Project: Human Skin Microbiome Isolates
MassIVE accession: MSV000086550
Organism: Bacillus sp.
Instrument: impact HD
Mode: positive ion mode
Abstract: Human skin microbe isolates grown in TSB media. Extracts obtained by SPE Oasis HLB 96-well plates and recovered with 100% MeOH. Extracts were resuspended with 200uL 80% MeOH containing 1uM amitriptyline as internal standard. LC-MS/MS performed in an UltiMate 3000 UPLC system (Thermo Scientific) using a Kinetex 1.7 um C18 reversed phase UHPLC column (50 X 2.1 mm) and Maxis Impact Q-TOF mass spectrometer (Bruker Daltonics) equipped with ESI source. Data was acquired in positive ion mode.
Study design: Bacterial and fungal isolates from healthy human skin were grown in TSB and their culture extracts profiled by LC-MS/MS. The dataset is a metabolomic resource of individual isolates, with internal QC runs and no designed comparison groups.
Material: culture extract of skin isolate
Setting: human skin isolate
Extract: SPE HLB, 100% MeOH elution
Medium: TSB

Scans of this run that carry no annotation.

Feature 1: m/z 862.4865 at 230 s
mz = np.array([86.067, 169.113, 189.068, 211.127, 229.139, 231.155, 409.202, 437.199, 441.304, 473.273, 742.445, 812.448, 858.426, 858.926, 859.432, 859.929, 860.430, 862.486])
int = np.array([0.026, 0.044, 0.046, 0.031, 0.041, 0.038, 0.046, 0.043, 0.026, 0.067, 0.025, 0.040, 0.026, 0.120, 0.099, 0.048, 0.027, 1.000])

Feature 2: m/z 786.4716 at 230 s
mz = np.array([70.032, 86.066, 183.131, 189.068, 211.126, 229.139, 231.155, 263.125, 280.151, 324.218, 360.184, 393.242, 421.238, 441.302, 478.263, 566.314, 614.841, 707.392])
int = np.array([0.364, 0.749, 0.627, 0.450, 0.845, 0.453, 1.000, 0.371, 0.266, 0.367, 0.791, 0.399, 0.278, 0.811, 0.404, 0.301, 0.237, 0.277])

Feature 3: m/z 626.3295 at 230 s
mz = np.array([70.032, 116.044, 183.130, 184.134, 189.068, 206.038, 211.127, 212.131, 229.139, 273.122, 274.124, 301.119, 302.123, 326.198, 398.175, 541.007, 623.032, 624.033])
int = np.array([0.083, 0.094, 0.536, 0.065, 0.049, 0.113, 0.473, 0.061, 0.161, 1.000, 0.184, 0.603, 0.125, 0.145, 0.160, 0.127, 0.996, 0.233])

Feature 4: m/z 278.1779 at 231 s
mz = np.array([91.024, 105.042, 115.028, 117.043, 129.045, 155.064, 178.058, 179.065, 191.067, 192.073, 193.082, 203.068, 204.076, 205.084, 218.093, 233.117, 251.068, 278.178])
int = np.array([0.633, 0.571, 0.144, 0.689, 0.256, 0.387, 0.306, 0.385, 1.000, 0.280, 0.144, 0.302, 0.323, 0.543, 0.694, 0.688, 0.237, 0.407])

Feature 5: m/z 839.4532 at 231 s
mz = np.array([169.113, 227.086, 263.128, 310.129, 340.179, 381.206, 409.202, 410.206, 473.272, 480.277, 489.234, 508.274, 509.277, 583.322, 584.325, 607.344, 608.347, 809.422])
int = np.array([0.190, 0.195, 0.149, 0.146, 0.111, 0.274, 0.820, 0.194, 0.133, 0.231, 0.307, 1.000, 0.276, 0.452, 0.168, 0.417, 0.158, 0.110])

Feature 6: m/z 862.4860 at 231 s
mz = np.array([169.113, 189.068, 211.127, 229.139, 231.155, 355.105, 360.183, 409.202, 437.196, 441.303, 454.177, 473.274, 858.427, 858.927, 859.429, 859.933, 860.442, 862.486])
int = np.array([0.054, 0.062, 0.067, 0.054, 0.083, 0.047, 0.049, 0.066, 0.049, 0.048, 0.044, 0.065, 0.053, 0.197, 0.165, 0.067, 0.061, 1.000])

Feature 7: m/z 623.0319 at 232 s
mz = np.array([183.130, 189.068, 211.127, 229.139, 273.122, 283.153, 331.944, 351.951, 393.964, 413.972, 415.967, 455.982, 475.990, 477.986, 540.004, 541.006, 558.016, 623.031])
int = np.array([0.113, 0.152, 0.065, 0.429, 0.076, 0.206, 0.106, 0.084, 0.201, 0.118, 0.121, 0.162, 0.191, 0.315, 0.957, 0.098, 0.287, 1.000])

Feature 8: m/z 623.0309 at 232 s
mz = np.array([70.032, 183.129, 189.069, 229.139, 283.153, 331.946, 351.952, 393.964, 413.971, 415.967, 455.982, 457.981, 475.991, 477.985, 540.004, 541.009, 558.016, 623.032])
int = np.array([0.072, 0.070, 0.121, 0.403, 0.212, 0.110, 0.069, 0.221, 0.135, 0.123, 0.191, 0.068, 0.216, 0.400, 0.979, 0.100, 0.320, 1.000])

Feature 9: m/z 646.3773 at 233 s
mz = np.array([70.033, 120.055, 155.061, 160.090, 171.055, 183.129, 211.128, 229.139, 259.166, 263.125, 360.183, 361.186, 390.231, 436.238, 461.269, 533.293, 534.296, 646.378])
int = np.array([0.022, 0.035, 0.020, 0.020, 0.023, 0.028, 0.022, 0.050, 0.032, 0.076, 0.120, 0.023, 0.051, 0.047, 0.029, 0.308, 0.088, 1.000])

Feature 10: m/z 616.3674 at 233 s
mz = np.array([120.054, 183.130, 189.067, 211.127, 229.139, 266.151, 273.109, 360.217, 393.963, 406.226, 455.981, 475.992, 477.988, 503.282, 504.285, 540.003, 558.016, 616.367])
int = np.array([0.066, 0.048, 0.051, 0.048, 0.064, 0.058, 0.055, 0.092, 0.089, 0.055, 0.066, 0.049, 0.140, 0.445, 0.122, 0.285, 0.123, 1.000])

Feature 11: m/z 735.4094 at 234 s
mz = np.array([70.032, 86.029, 86.066, 120.054, 171.056, 183.128, 188.086, 189.068, 190.072, 227.086, 229.139, 263.128, 326.198, 397.205, 583.318, 644.011, 718.363, 735.408])
int = np.array([0.056, 0.075, 0.141, 0.085, 0.053, 0.047, 0.062, 1.000, 0.090, 0.054, 0.138, 0.064, 0.051, 0.049, 0.050, 0.226, 0.048, 0.393])

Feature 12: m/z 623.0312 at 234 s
mz = np.array([189.068, 229.139, 289.930, 291.927, 331.944, 351.953, 393.964, 413.971, 415.967, 455.982, 457.979, 475.990, 477.984, 540.004, 541.007, 558.015, 623.031])
int = np.array([0.082, 0.082, 0.060, 0.042, 0.102, 0.081, 0.200, 0.142, 0.135, 0.182, 0.069, 0.208, 0.375, 0.947, 0.111, 0.309, 1.000])

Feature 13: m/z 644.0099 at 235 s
mz = np.array([70.033, 86.067, 120.056, 129.077, 155.058, 183.130, 211.128, 227.102, 229.138, 255.099, 256.102, 280.131, 283.095, 284.098, 342.229, 380.152, 381.154, 644.011])
int = np.array([0.099, 0.096, 0.189, 0.137, 0.110, 0.170, 0.130, 0.243, 0.203, 0.878, 0.148, 0.135, 1.000, 0.199, 0.148, 0.371, 0.102, 0.142])

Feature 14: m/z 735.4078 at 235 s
mz = np.array([70.032, 86.029, 86.066, 120.055, 169.114, 171.056, 183.129, 188.084, 189.068, 190.073, 229.139, 244.115, 263.126, 622.025, 644.011, 680.406, 718.363, 735.404])
int = np.array([0.095, 0.074, 0.155, 0.166, 0.067, 0.066, 0.076, 0.070, 1.000, 0.086, 0.172, 0.092, 0.117, 0.069, 0.331, 0.060, 0.062, 0.242])

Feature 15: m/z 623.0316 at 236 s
mz = np.array([189.068, 269.923, 287.935, 289.932, 331.945, 351.950, 393.964, 395.960, 413.970, 415.966, 455.984, 457.978, 475.990, 477.985, 540.004, 541.007, 558.014, 623.032])
int = np.array([0.048, 0.047, 0.048, 0.077, 0.117, 0.090, 0.236, 0.046, 0.168, 0.152, 0.187, 0.077, 0.234, 0.377, 1.000, 0.113, 0.319, 0.977])

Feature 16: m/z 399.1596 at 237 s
mz = np.array([167.040, 185.052, 186.055, 195.037, 213.048, 248.104, 249.107, 266.116, 267.119, 294.112])
int = np.array([0.090, 0.291, 0.034, 0.041, 0.177, 0.137, 0.030, 1.000, 0.187, 0.033])

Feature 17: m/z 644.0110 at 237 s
mz = np.array([70.032, 86.029, 86.066, 120.055, 129.078, 143.094, 171.056, 183.130, 189.067, 211.126, 227.102, 229.139, 255.099, 263.125, 283.095, 380.152, 501.271, 644.012])
int = np.array([0.206, 0.132, 0.246, 0.219, 0.132, 0.131, 0.229, 0.294, 0.245, 0.164, 0.418, 0.523, 1.000, 0.141, 0.867, 0.379, 0.153, 0.267])

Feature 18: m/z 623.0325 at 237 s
mz = np.array([86.029, 189.068, 289.932, 331.944, 351.951, 373.958, 393.964, 395.960, 413.971, 415.966, 455.983, 457.979, 475.990, 477.986, 540.004, 541.007, 558.016, 623.031])
int = np.array([0.042, 0.195, 0.071, 0.121, 0.086, 0.044, 0.216, 0.043, 0.149, 0.135, 0.189, 0.069, 0.231, 0.387, 0.978, 0.104, 0.300, 1.000])

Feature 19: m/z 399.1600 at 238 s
mz = np.array([167.039, 185.052, 195.038, 213.048, 248.103, 249.103, 266.115, 267.118, 325.132, 396.266])
int = np.array([0.106, 0.285, 0.051, 0.203, 0.127, 0.035, 1.000, 0.207, 0.043, 0.031])

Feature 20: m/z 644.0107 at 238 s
mz = np.array([70.031, 86.066, 120.054, 127.061, 129.077, 155.061, 171.057, 183.130, 189.067, 211.128, 229.140, 255.100, 263.125, 283.096, 287.138, 342.231, 532.794, 644.009])
int = np.array([0.642, 0.694, 0.481, 0.463, 0.650, 0.376, 0.579, 1.000, 0.731, 0.600, 0.865, 0.373, 0.430, 0.411, 0.514, 0.505, 0.344, 0.538])

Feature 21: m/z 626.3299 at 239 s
mz = np.array([70.032, 116.045, 183.130, 184.133, 188.027, 206.039, 211.127, 212.130, 229.140, 273.122, 274.126, 301.118, 302.122, 326.197, 398.175, 541.010, 623.032, 624.033])
int = np.array([0.141, 0.140, 0.779, 0.094, 0.135, 0.241, 0.557, 0.069, 0.094, 0.943, 0.167, 0.562, 0.103, 0.189, 0.203, 0.123, 1.000, 0.231])

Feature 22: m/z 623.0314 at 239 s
mz = np.array([183.129, 189.068, 206.039, 211.127, 273.122, 301.118, 331.945, 393.964, 398.176, 413.971, 415.966, 455.983, 475.990, 477.985, 540.004, 541.006, 558.015, 623.031])
int = np.array([0.337, 0.081, 0.090, 0.243, 0.407, 0.278, 0.095, 0.178, 0.091, 0.105, 0.114, 0.150, 0.170, 0.314, 0.842, 0.087, 0.272, 1.000])

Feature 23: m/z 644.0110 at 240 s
mz = np.array([70.032, 86.065, 116.044, 120.054, 127.062, 129.077, 155.060, 183.130, 189.070, 207.081, 211.126, 229.137, 244.112, 287.141, 438.170, 551.258, 641.377, 644.006])
int = np.array([0.819, 0.602, 0.390, 0.491, 0.529, 0.466, 0.444, 0.815, 0.580, 0.490, 1.000, 0.636, 0.446, 0.534, 0.400, 0.981, 0.376, 0.785])

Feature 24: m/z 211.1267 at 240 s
mz = np.array([70.032, 86.066, 98.032, 114.064, 115.028, 138.104, 154.050, 155.133, 167.040, 168.047, 169.055, 170.059, 183.129, 185.051, 192.050, 193.058, 194.061, 211.127])
int = np.array([0.105, 0.046, 0.135, 0.085, 0.065, 0.154, 0.260, 0.044, 0.256, 0.070, 1.000, 0.112, 0.142, 0.079, 0.068, 0.987, 0.110, 0.237])

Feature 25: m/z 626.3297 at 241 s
mz = np.array([70.032, 116.043, 183.130, 184.133, 188.027, 206.039, 211.127, 212.130, 229.139, 273.122, 274.125, 301.118, 302.124, 326.197, 398.176, 541.006, 623.031, 624.035])
int = np.array([0.079, 0.100, 0.626, 0.069, 0.095, 0.192, 0.418, 0.057, 0.084, 0.775, 0.115, 0.445, 0.078, 0.114, 0.156, 0.123, 1.000, 0.177])

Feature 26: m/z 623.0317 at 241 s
mz = np.array([183.130, 206.039, 211.127, 273.122, 301.118, 331.946, 351.952, 393.964, 398.175, 413.972, 415.965, 455.984, 475.990, 477.986, 540.004, 541.008, 558.016, 623.031])
int = np.array([0.228, 0.050, 0.130, 0.254, 0.179, 0.101, 0.074, 0.202, 0.062, 0.117, 0.114, 0.160, 0.180, 0.358, 0.902, 0.087, 0.302, 1.000])

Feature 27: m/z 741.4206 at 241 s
mz = np.array([86.066, 183.130, 211.127, 227.102, 231.155, 255.099, 256.102, 283.095, 284.099, 380.153, 381.157, 382.159, 441.302, 465.245, 493.242, 494.244, 606.326, 607.328])
int = np.array([0.037, 0.071, 0.056, 0.087, 0.045, 0.439, 0.071, 0.998, 0.186, 1.000, 0.250, 0.036, 0.044, 0.115, 0.283, 0.093, 0.053, 0.032])

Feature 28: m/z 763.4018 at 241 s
mz = np.array([120.056, 129.077, 155.058, 169.114, 171.054, 189.068, 229.139, 244.115, 283.096, 364.214, 463.285, 464.290, 646.325, 664.332, 665.335, 745.393, 746.397, 763.404])
int = np.array([0.044, 0.027, 0.029, 0.027, 0.027, 0.063, 0.038, 0.146, 0.028, 0.033, 0.177, 0.053, 0.049, 0.125, 0.057, 0.115, 0.057, 1.000])

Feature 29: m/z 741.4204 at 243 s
mz = np.array([70.031, 120.054, 183.130, 189.068, 211.126, 227.102, 231.154, 255.099, 256.102, 263.126, 283.095, 284.099, 380.153, 381.158, 441.302, 465.246, 493.243, 494.245])
int = np.array([0.065, 0.077, 0.126, 0.069, 0.125, 0.103, 0.088, 0.468, 0.105, 0.065, 1.000, 0.185, 0.940, 0.294, 0.089, 0.085, 0.232, 0.078])

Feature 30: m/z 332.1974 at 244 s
mz = np.array([72.048, 73.051, 81.039, 95.056, 97.036, 135.061, 152.037, 168.117, 174.107, 186.130, 187.132, 214.128, 218.125, 220.120, 259.072, 260.073, 287.069, 305.080])
int = np.array([0.697, 0.043, 0.037, 0.051, 0.044, 0.045, 0.057, 0.035, 0.121, 1.000, 0.105, 0.041, 0.057, 0.060, 0.084, 0.038, 0.089, 0.085])

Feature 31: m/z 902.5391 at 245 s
mz = np.array([120.056, 171.055, 189.070, 205.079, 228.116, 279.158, 284.184, 313.213, 318.135, 319.139, 341.208, 426.302, 449.234, 450.237, 454.297, 455.299, 771.439, 902.536])
int = np.array([0.047, 0.140, 0.052, 0.051, 0.047, 0.126, 0.047, 0.105, 0.177, 0.046, 0.191, 0.168, 1.000, 0.201, 0.114, 0.058, 0.048, 0.304])

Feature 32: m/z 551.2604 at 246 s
mz = np.array([70.032, 147.054, 185.052, 213.049, 229.139, 244.113, 280.132, 281.135, 308.128, 309.131, 549.370])
int = np.array([0.036, 0.058, 0.049, 0.074, 0.060, 0.106, 1.000, 0.208, 0.293, 0.081, 0.047])

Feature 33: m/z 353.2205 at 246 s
mz = np.array([86.029, 86.066, 110.043, 119.061, 148.990, 193.078, 203.090, 207.093, 208.095, 209.098, 223.029, 254.103, 255.108, 259.158, 270.171, 335.206, 351.206, 353.220])
int = np.array([0.089, 0.083, 0.082, 0.075, 0.078, 0.125, 0.105, 0.072, 0.411, 0.078, 0.066, 0.413, 0.127, 0.194, 0.100, 0.144, 0.313, 1.000])

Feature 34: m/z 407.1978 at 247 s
mz = np.array([70.032, 110.044, 120.057, 130.977, 148.991, 164.963, 170.033, 197.112, 202.027, 308.117, 333.156, 350.126, 351.132, 352.135, 353.135, 405.224, 405.252, 407.198])
int = np.array([0.007, 0.009, 0.011, 0.007, 0.006, 0.007, 0.008, 0.007, 0.008, 0.007, 0.007, 0.007, 0.146, 0.038, 0.010, 0.011, 0.011, 1.000])

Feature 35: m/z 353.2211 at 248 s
mz = np.array([84.050, 107.022, 110.043, 119.063, 129.077, 130.977, 137.076, 147.093, 148.988, 158.069, 159.095, 185.113, 223.034, 270.172, 335.208, 351.168, 351.206, 353.221])
int = np.array([0.112, 0.064, 0.081, 0.060, 0.065, 0.203, 0.058, 0.156, 0.170, 0.075, 0.085, 0.175, 0.064, 0.097, 0.163, 0.057, 0.596, 1.000])

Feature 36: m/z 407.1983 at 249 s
mz = np.array([70.031, 96.061, 105.042, 110.047, 129.078, 130.064, 136.050, 147.034, 188.051, 225.077, 249.051, 263.131, 351.133, 352.135, 405.217, 405.262, 407.197])
int = np.array([0.089, 0.055, 0.083, 0.064, 0.053, 0.057, 0.081, 0.053, 0.064, 0.057, 0.067, 0.057, 0.176, 0.107, 0.064, 0.160, 1.000])

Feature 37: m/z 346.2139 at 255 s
mz = np.array([72.048, 73.053, 86.067, 95.058, 106.021, 113.034, 121.077, 126.065, 186.130, 187.132, 232.138])
int = np.array([0.375, 0.034, 0.034, 0.040, 0.032, 0.072, 0.043, 0.043, 1.000, 0.115, 0.040])

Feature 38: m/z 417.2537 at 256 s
mz = np.array([72.048, 186.129, 187.133, 214.127, 286.155])
int = np.array([0.172, 1.000, 0.132, 0.095, 0.042])

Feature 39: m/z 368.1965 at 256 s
mz = np.array([84.998, 130.976, 133.077, 139.026, 161.075, 175.092, 176.097, 193.107, 203.089, 206.041, 207.096, 221.101, 222.105, 254.123, 255.128, 273.122, 351.208, 368.195])
int = np.array([0.328, 0.098, 0.111, 0.124, 0.241, 1.000, 0.112, 0.140, 0.176, 0.107, 0.177, 0.820, 0.139, 0.639, 0.108, 0.248, 0.203, 0.675])

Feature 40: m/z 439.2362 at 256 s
mz = np.array([120.055, 130.040, 183.129, 211.127, 229.139, 254.121, 289.144, 326.147, 327.154, 439.236])
int = np.array([0.055, 0.035, 0.034, 0.034, 0.069, 0.105, 0.031, 1.000, 0.170, 0.514])

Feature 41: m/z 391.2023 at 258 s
mz = np.array([79.024, 90.024, 95.019, 95.057, 110.042, 120.056, 130.979, 132.054, 133.075, 177.107, 178.111, 209.046, 231.035, 373.173, 374.177, 375.180, 389.213, 391.203])
int = np.array([0.010, 0.010, 0.013, 0.008, 0.014, 0.013, 0.009, 0.008, 0.010, 0.020, 0.009, 0.049, 0.011, 0.054, 0.015, 0.009, 0.152, 1.000])

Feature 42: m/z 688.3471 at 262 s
mz = np.array([70.032, 116.044, 183.130, 184.133, 211.127, 212.130, 229.140, 250.047, 268.059, 326.198, 327.197, 335.141, 336.144, 363.137, 364.141, 460.194, 461.197, 573.289])
int = np.array([0.072, 0.142, 0.532, 0.078, 0.550, 0.089, 0.107, 0.053, 0.310, 0.240, 0.031, 1.000, 0.246, 0.692, 0.172, 0.128, 0.048, 0.038])

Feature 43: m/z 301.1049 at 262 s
mz = np.array([81.038, 83.056, 84.050, 85.054, 95.056, 98.954, 103.010, 109.073, 111.064, 129.077, 130.060, 154.988, 182.986, 186.093, 266.067, 284.079, 299.247, 301.107])
int = np.array([0.054, 0.042, 1.000, 0.060, 0.114, 0.114, 0.086, 0.105, 0.112, 0.200, 0.068, 0.136, 0.057, 0.117, 0.091, 0.047, 0.122, 0.053])

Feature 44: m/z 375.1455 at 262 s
mz = np.array([81.038, 84.050, 103.009, 110.043, 113.034, 119.059, 129.032, 129.077, 145.077, 148.989, 154.988, 167.000, 176.988, 185.111, 186.093, 203.121, 292.158, 375.145])
int = np.array([0.125, 1.000, 0.172, 0.100, 0.189, 0.362, 0.122, 0.317, 0.471, 0.223, 0.213, 0.113, 0.112, 0.200, 0.256, 0.127, 0.558, 0.329])

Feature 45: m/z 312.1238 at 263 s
mz = np.array([140.026, 167.040, 168.043, 181.058, 185.052, 186.055, 194.054, 195.036, 213.048, 214.050, 248.104, 266.115, 267.119, 295.050])
int = np.array([0.038, 0.635, 0.087, 0.042, 1.000, 0.128, 0.030, 0.069, 0.232, 0.034, 0.193, 0.554, 0.106, 0.032])

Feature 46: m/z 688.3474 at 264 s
mz = np.array([70.032, 86.066, 116.044, 183.129, 184.131, 211.127, 212.129, 229.138, 268.058, 269.060, 326.199, 335.140, 336.144, 337.148, 363.136, 364.140, 377.214, 460.193])
int = np.array([0.070, 0.047, 0.107, 0.702, 0.092, 0.663, 0.084, 0.091, 0.315, 0.065, 0.183, 1.000, 0.272, 0.051, 0.709, 0.160, 0.050, 0.146])

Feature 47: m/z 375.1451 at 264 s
mz = np.array([84.050, 112.060, 119.058, 120.055, 129.077, 130.978, 145.079, 148.988, 154.989, 185.114, 186.094, 223.034, 244.102, 245.067, 292.155, 295.051, 331.941, 375.145])
int = np.array([1.000, 0.097, 0.125, 0.121, 0.508, 0.391, 0.358, 0.326, 0.272, 0.111, 0.163, 0.179, 0.128, 0.096, 0.324, 0.100, 0.102, 0.124])

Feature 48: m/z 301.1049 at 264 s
mz = np.array([67.021, 81.038, 84.050, 96.060, 98.955, 103.010, 109.073, 113.033, 129.077, 130.977, 154.986, 182.984, 186.093, 187.097, 266.069, 284.075, 299.244, 301.103])
int = np.array([0.065, 0.112, 1.000, 0.058, 0.140, 0.054, 0.050, 0.076, 0.124, 0.068, 0.123, 0.088, 0.138, 0.058, 0.053, 0.051, 0.061, 0.075])

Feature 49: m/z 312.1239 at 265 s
mz = np.array([167.039, 168.043, 181.057, 185.052, 186.054, 195.037, 213.049, 214.049, 248.104, 266.115, 267.118, 295.046, 312.121])
int = np.array([0.614, 0.076, 0.037, 1.000, 0.121, 0.071, 0.298, 0.031, 0.162, 0.574, 0.065, 0.063, 0.033])

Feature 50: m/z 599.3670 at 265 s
mz = np.array([84.050, 86.066, 129.078, 243.217, 283.094, 299.247, 300.251, 301.105, 599.363])
int = np.array([0.044, 0.032, 0.105, 0.035, 0.041, 1.000, 0.226, 0.101, 0.149])

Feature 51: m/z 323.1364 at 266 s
mz = np.array([130.976, 148.989, 165.071, 187.009, 211.064, 251.110, 252.113, 321.191, 321.222, 323.136])
int = np.array([0.099, 0.055, 0.040, 0.071, 0.044, 0.290, 0.085, 0.056, 0.040, 1.000])

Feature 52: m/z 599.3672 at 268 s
mz = np.array([84.051, 86.064, 103.009, 111.065, 120.055, 129.078, 136.053, 155.063, 186.093, 203.120, 280.176, 299.246, 300.251, 301.105, 314.119, 391.188, 582.343, 599.366])
int = np.array([0.171, 0.037, 0.036, 0.049, 0.063, 0.175, 0.047, 0.038, 0.080, 0.056, 0.036, 1.000, 0.259, 0.064, 0.045, 0.126, 0.050, 0.285])

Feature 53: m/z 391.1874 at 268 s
mz = np.array([154.995, 181.049, 195.066, 211.062, 212.066, 227.058, 303.095, 318.118, 335.122, 336.125, 359.159, 360.163, 361.161, 374.184, 375.188, 376.184, 391.187])
int = np.array([0.067, 0.033, 0.034, 0.306, 0.054, 0.088, 0.046, 0.107, 0.195, 0.046, 0.485, 0.127, 0.039, 0.900, 0.235, 0.070, 1.000])

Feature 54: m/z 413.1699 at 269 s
mz = np.array([84.013, 129.077, 130.975, 167.001, 185.055, 213.048, 214.042, 223.035, 248.102, 263.126, 266.116, 267.116, 374.187, 391.192, 411.158, 411.237, 413.170])
int = np.array([0.050, 0.057, 0.072, 0.075, 0.129, 0.158, 0.061, 0.047, 0.098, 0.045, 0.729, 0.120, 0.049, 0.047, 0.047, 0.051, 1.000])

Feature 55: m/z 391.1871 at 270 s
mz = np.array([154.994, 195.065, 211.062, 212.064, 227.058, 303.096, 318.118, 335.122, 336.123, 359.160, 360.163, 374.184, 375.187, 376.186, 391.187])
int = np.array([0.056, 0.031, 0.284, 0.040, 0.077, 0.027, 0.100, 0.213, 0.043, 0.429, 0.102, 0.908, 0.250, 0.060, 1.000])

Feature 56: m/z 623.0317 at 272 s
mz = np.array([269.925, 289.931, 329.948, 331.944, 351.951, 353.948, 373.956, 393.964, 413.971, 415.967, 455.982, 457.980, 475.990, 477.985, 540.004, 541.007, 558.016, 623.031])
int = np.array([0.043, 0.066, 0.042, 0.109, 0.085, 0.050, 0.042, 0.213, 0.117, 0.136, 0.202, 0.053, 0.184, 0.399, 0.982, 0.123, 0.298, 1.000])

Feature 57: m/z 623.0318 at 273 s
mz = np.array([287.935, 289.931, 290.914, 329.948, 331.945, 333.940, 351.950, 393.963, 413.971, 415.966, 455.983, 457.978, 475.990, 477.985, 540.004, 541.006, 558.015, 623.031])
int = np.array([0.044, 0.066, 0.041, 0.042, 0.087, 0.047, 0.088, 0.187, 0.130, 0.118, 0.171, 0.054, 0.205, 0.340, 0.921, 0.096, 0.296, 1.000])

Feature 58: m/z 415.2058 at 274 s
mz = np.array([91.023, 107.058, 117.043, 119.059, 120.062, 135.057])
int = np.array([0.041, 0.100, 0.032, 1.000, 0.095, 0.143])

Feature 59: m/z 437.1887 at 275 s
mz = np.array([375.191, 397.174, 398.177, 399.174, 412.175, 415.185, 416.190, 421.182, 421.683, 437.188])
int = np.array([0.056, 1.000, 0.236, 0.033, 0.032, 0.212, 0.050, 0.064, 0.034, 0.279])

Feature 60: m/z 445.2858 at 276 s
mz = np.array([72.048, 186.130, 187.133, 214.127, 314.186])
int = np.array([0.129, 1.000, 0.132, 0.142, 0.041])

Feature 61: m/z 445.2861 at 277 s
mz = np.array([72.048, 132.077, 186.130, 187.133, 214.127, 314.186])
int = np.array([0.157, 0.032, 1.000, 0.141, 0.132, 0.032])

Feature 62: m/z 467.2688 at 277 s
mz = np.array([155.046, 254.122, 255.125, 354.180, 355.184, 467.268])
int = np.array([0.035, 0.280, 0.034, 1.000, 0.208, 0.677])

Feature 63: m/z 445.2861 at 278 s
mz = np.array([72.048, 186.130, 187.133, 214.127, 314.185])
int = np.array([0.159, 1.000, 0.131, 0.141, 0.036])

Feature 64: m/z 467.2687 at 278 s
mz = np.array([155.046, 254.122, 255.125, 354.180, 355.184, 467.269])
int = np.array([0.034, 0.275, 0.041, 1.000, 0.195, 0.655])

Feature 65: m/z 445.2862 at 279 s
mz = np.array([72.048, 132.077, 186.130, 187.133, 214.127, 314.185])
int = np.array([0.185, 0.036, 1.000, 0.149, 0.128, 0.037])

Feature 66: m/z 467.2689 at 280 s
mz = np.array([155.045, 254.122, 255.125, 299.247, 353.198, 354.181, 355.183, 467.268])
int = np.array([0.045, 0.268, 0.044, 0.748, 0.046, 1.000, 0.187, 0.577])

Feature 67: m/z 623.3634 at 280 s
mz = np.array([289.931, 299.247, 331.943, 351.951, 393.964, 413.972, 415.967, 455.984, 457.979, 475.991, 477.986, 540.005, 541.008, 558.014])
int = np.array([0.064, 0.128, 0.090, 0.075, 0.197, 0.148, 0.125, 0.166, 0.055, 0.198, 0.380, 1.000, 0.115, 0.317])

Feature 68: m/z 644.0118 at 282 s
mz = np.array([95.056, 97.073, 109.074, 111.089, 123.092, 125.106, 137.110, 145.027, 151.125, 207.194, 225.205, 243.216, 261.229, 299.247, 300.250, 301.253, 317.258, 644.011])
int = np.array([0.046, 0.045, 0.057, 0.068, 0.074, 0.067, 0.055, 0.063, 0.099, 0.083, 0.169, 0.063, 0.031, 1.000, 0.240, 0.030, 0.174, 0.036])

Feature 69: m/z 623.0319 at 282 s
mz = np.array([269.924, 289.931, 290.916, 331.945, 351.952, 353.947, 393.965, 395.959, 413.971, 415.966, 455.984, 457.980, 475.991, 477.985, 540.004, 541.007, 558.016, 623.031])
int = np.array([0.047, 0.060, 0.045, 0.118, 0.083, 0.047, 0.223, 0.043, 0.142, 0.144, 0.188, 0.057, 0.221, 0.367, 0.949, 0.095, 0.296, 1.000])

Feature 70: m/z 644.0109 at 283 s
mz = np.array([95.056, 97.072, 109.074, 111.088, 123.091, 125.107, 137.109, 145.026, 151.124, 207.194, 225.205, 243.218, 299.247, 300.250, 301.255, 317.258, 318.261, 644.009])
int = np.array([0.059, 0.049, 0.073, 0.092, 0.048, 0.104, 0.079, 0.051, 0.054, 0.093, 0.127, 0.084, 1.000, 0.263, 0.030, 0.180, 0.044, 0.070])

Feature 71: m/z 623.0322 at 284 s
mz = np.array([125.967, 269.923, 289.931, 290.915, 331.944, 351.952, 373.957, 393.965, 413.971, 415.967, 455.984, 457.980, 475.990, 477.986, 540.004, 541.007, 558.016, 623.032])
int = np.array([0.042, 0.045, 0.069, 0.045, 0.138, 0.090, 0.046, 0.202, 0.136, 0.141, 0.212, 0.053, 0.221, 0.352, 0.989, 0.104, 0.302, 1.000])

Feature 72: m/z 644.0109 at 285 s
mz = np.array([95.056, 109.075, 111.088, 123.090, 125.108, 127.017, 137.109, 145.024, 207.193, 225.205, 243.217, 261.227, 299.246, 300.252, 301.253, 317.257, 318.263, 644.007])
int = np.array([0.071, 0.055, 0.064, 0.044, 0.047, 0.040, 0.058, 0.036, 0.105, 0.116, 0.082, 0.034, 1.000, 0.171, 0.031, 0.128, 0.054, 0.116])

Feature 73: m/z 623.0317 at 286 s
mz = np.array([269.924, 289.931, 290.917, 331.945, 333.938, 351.951, 353.947, 393.964, 413.970, 415.967, 455.984, 457.979, 475.990, 477.986, 540.004, 541.006, 558.015, 623.031])
int = np.array([0.041, 0.069, 0.046, 0.122, 0.047, 0.089, 0.041, 0.224, 0.148, 0.134, 0.227, 0.072, 0.225, 0.399, 1.000, 0.104, 0.317, 0.992])

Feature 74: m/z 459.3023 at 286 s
mz = np.array([72.048, 86.065, 132.077, 186.130, 187.133, 200.146, 201.149, 214.127, 228.145, 328.204])
int = np.array([0.085, 0.203, 0.081, 1.000, 0.109, 0.624, 0.095, 0.146, 0.063, 0.040])
